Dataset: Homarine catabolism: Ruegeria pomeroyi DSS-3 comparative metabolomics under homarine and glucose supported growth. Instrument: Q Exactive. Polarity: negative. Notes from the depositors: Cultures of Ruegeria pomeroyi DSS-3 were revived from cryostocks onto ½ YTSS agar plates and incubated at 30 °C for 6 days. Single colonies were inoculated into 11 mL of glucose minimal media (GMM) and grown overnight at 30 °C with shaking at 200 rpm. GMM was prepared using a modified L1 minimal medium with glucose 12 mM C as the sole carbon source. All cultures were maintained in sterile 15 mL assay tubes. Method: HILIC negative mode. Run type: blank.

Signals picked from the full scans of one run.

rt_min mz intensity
6.74 144.056 1.6e5
6.74 108.055 1.5e5
6.74 138.066 1.5e5
6.74 189.077 1.5e5
6.74 121.040 1.5e5
6.74 146.071 1.4e5
6.74 198.078 1.4e5
6.74 216.089 1.4e5
6.74 158.046 1.3e5
6.74 202.073 1.3e5
6.74 164.046 1.3e5
6.74 160.051 1.3e5
6.74 173.082 1.2e5
6.74 200.094 1.2e5
6.74 116.024 1.2e5
6.74 187.062 1.2e5
6.74 161.082 1.1e5
6.74 135.055 1.1e5
6.74 173.046 1.1e5
6.74 225.089 1.0e5
6.74 134.071 1.0e5
6.74 174.078 1.0e5
6.74 93.008 9.9e4
6.74 146.035 9.9e4
6.74 201.077 9.6e4
6.74 108.019 9.6e4
6.74 190.073 9.5e4
6.74 125.034 9.5e4
6.74 184.062 9.3e4
6.74 160.062 9.2e4
6.74 162.078 9.1e4
6.74 174.066 9.0e4
6.74 151.062 8.9e4
6.74 165.077 8.7e4
6.74 191.093 8.4e4
6.74 228.089 8.3e4
6.74 213.088 8.1e4
6.74 89.013 7.7e4
6.74 138.030 7.6e4
6.74 137.035 7.5e4
6.74 152.046 7.5e4
6.74 150.030 7.2e4
6.74 203.093 7.1e4
6.74 164.082 7.1e4
6.74 123.019 6.9e4
6.74 201.089 6.9e4
6.74 117.019 6.7e4
6.74 185.082 6.4e4
6.74 230.104 5.8e4
6.74 135.030 5.8e4
6.74 156.056 5.7e4
6.74 183.067 5.3e4
6.74 84.019 5.2e4
6.74 199.073 5.1e4
6.74 158.071 4.8e4
6.74 126.030 4.8e4
6.74 237.089 4.1e4
6.77 66.008 1.1e5
6.77 67.029 6.6e4
6.77 98.035 5.1e4
6.77 84.027 4.3e4
6.79 118.003 3.7e4
6.80 156.996 3.9e4
6.82 411.090 3.3e4
6.85 213.073 8.0e4
6.87 61.003 4.7e4
6.89 234.932 5.8e4
6.89 72.008 4.1e4
6.89 294.179 2.9e4
6.89 474.286 2.9e4
6.90 116.034 3.5e4
6.90 146.965 3.3e4
6.94 96.968 3.1e4
6.95 134.972 5.0e4
6.95 227.341 3.5e4
6.97 216.921 3.3e4
6.98 194.905 2.3e5
6.98 61.016 1.5e5
6.98 188.939 3.2e4
7.00 80.964 3.4e5
7.00 150.030 3.8e4
7.01 110.035 2.0e5
7.01 354.866 4.5e4
7.01 140.045 4.0e4
7.01 61.026 3.8e4
7.03 61.017 1.0e5
7.03 122.035 8.2e4
7.03 61.036 7.8e4
7.03 61.004 5.4e4
7.03 78.918 4.3e4
7.03 184.062 4.2e4
7.03 98.035 3.5e4
7.03 126.030 2.9e4
7.06 258.921 4.0e4
7.06 71.013 3.0e4
7.09 107.037 3.2e4
7.13 213.073 6.3e4
7.14 366.035 3.7e4
7.14 174.077 3.7e4
7.14 133.040 3.6e4
